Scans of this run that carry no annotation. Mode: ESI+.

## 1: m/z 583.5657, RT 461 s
135.0824 23
253.2630 23
267.2818 25
268.3274 25
278.2513 24
279.2465 38
280.2037 23
282.2210 24
283.3444 24
291.7248 25
322.7632 45
325.2707 35
351.2137 24
423.4052 29
489.4049 25
491.5316 28
521.4229 24
583.5640 100

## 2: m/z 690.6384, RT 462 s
250.2509 4
252.2250 4
255.0686 4
265.1967 4
323.2904 8
325.2716 8
374.4102 5
387.2643 8
387.4137 5
388.2627 5
388.3586 100
389.3646 41
389.4149 7
390.3719 7
391.1153 4
391.3687 5
392.4283 13
397.2605 4

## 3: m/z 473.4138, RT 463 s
115.0640 56
139.1096 56
143.1292 53
145.1102 62
165.9424 60
173.1864 59
179.2236 51
206.2263 52
235.1656 53
322.2592 54
324.7939 54
325.2722 63
333.2895 53
341.2796 67
355.1865 52
359.2796 55
363.3431 53
431.3032 100

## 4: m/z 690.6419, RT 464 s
123.0753 15
187.0754 14
200.9523 15
262.2534 17
325.2617 17
348.3027 15
374.4138 30
385.2798 16
386.3831 15
387.2602 22
388.3603 100
389.3705 23
391.3043 17
392.3563 15
392.4308 47
393.4298 20
404.1895 17
480.9171 21

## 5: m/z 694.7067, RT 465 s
109.1300 15
222.2472 15
262.2563 50
266.9890 16
278.3343 15
314.7779 15
323.2848 24
325.2708 50
326.2796 34
373.3734 14
391.3620 39
392.3615 20
392.4284 100
392.4718 16
393.4269 37
394.4351 22
395.3051 14
419.3644 14

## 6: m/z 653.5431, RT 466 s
113.0911 45
157.1194 36
157.1393 42
175.1829 38
184.1363 44
187.1789 40
293.2567 42
325.2711 100
337.2951 36
347.3561 37
351.2958 36
353.2821 91
376.0681 46
472.3044 50
476.9879 49
531.4932 39
593.5018 42
653.5438 87

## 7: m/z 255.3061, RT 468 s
95.1162 50
102.1218 100
108.1114 34
109.1342 46
121.1375 38
122.1298 55
127.0709 35
137.1329 45
139.1542 49
143.1245 40
153.1749 35
155.1248 40
158.1490 58
162.0324 38
172.1611 40
183.1675 44
193.1239 34
207.1277 45

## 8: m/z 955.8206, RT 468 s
210.2273 5
264.2058 4
323.2841 12
325.2725 100
325.7381 4
326.2760 33
326.3731 5
377.2263 4
383.9720 4
511.3005 4
517.9200 4
562.6406 4
589.3089 5
591.4611 4
653.5375 18
654.5308 8
655.5516 5
667.5869 5

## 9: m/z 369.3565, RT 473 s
98.0859 76
99.0879 74
123.1481 69
127.0866 79
131.1213 69
144.1096 69
146.9743 77
147.1385 80
154.8051 81
162.0679 77
163.1975 67
170.1871 100
227.1884 93
301.2318 70
309.2999 71
320.2791 69
346.3745 73
350.2557 64

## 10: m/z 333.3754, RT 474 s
109.1321 21
121.1397 21
129.1051 20
133.1393 19
139.0556 20
142.0665 21
150.1476 26
175.0223 19
175.0907 19
176.0825 22
193.1543 21
209.1608 19
223.0997 24
224.1952 100
278.2911 19
280.1570 19
311.2774 21
331.2980 20

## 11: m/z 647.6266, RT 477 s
170.2084 5
190.1947 5
269.2020 4
287.2241 4
290.8280 5
309.2649 5
311.1651 5
327.3159 7
328.3111 8
343.2966 100
344.2980 25
345.2782 5
346.2987 4
349.3026 10
361.3113 28
362.3535 5
365.2617 7
645.6165 6

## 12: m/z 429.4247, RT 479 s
133.1025 100
149.1372 76
149.1761 79
164.9695 83
189.1147 81
215.0921 83
223.1948 100
229.2029 78
233.1857 76
243.1564 78
315.2089 79
335.1162 79
341.3577 83
343.2911 96
344.3134 90
362.2096 81
362.3346 76
368.3343 91

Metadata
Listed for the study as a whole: Acropora, Porites
MS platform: maXis
This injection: extract: 70% methanol; setting: Vostok island; method: maXis qTOF positive mode; transect sample: E; material: coral or algae tissue disc
Project: Southern Line Islands Coral Interactions metabolome
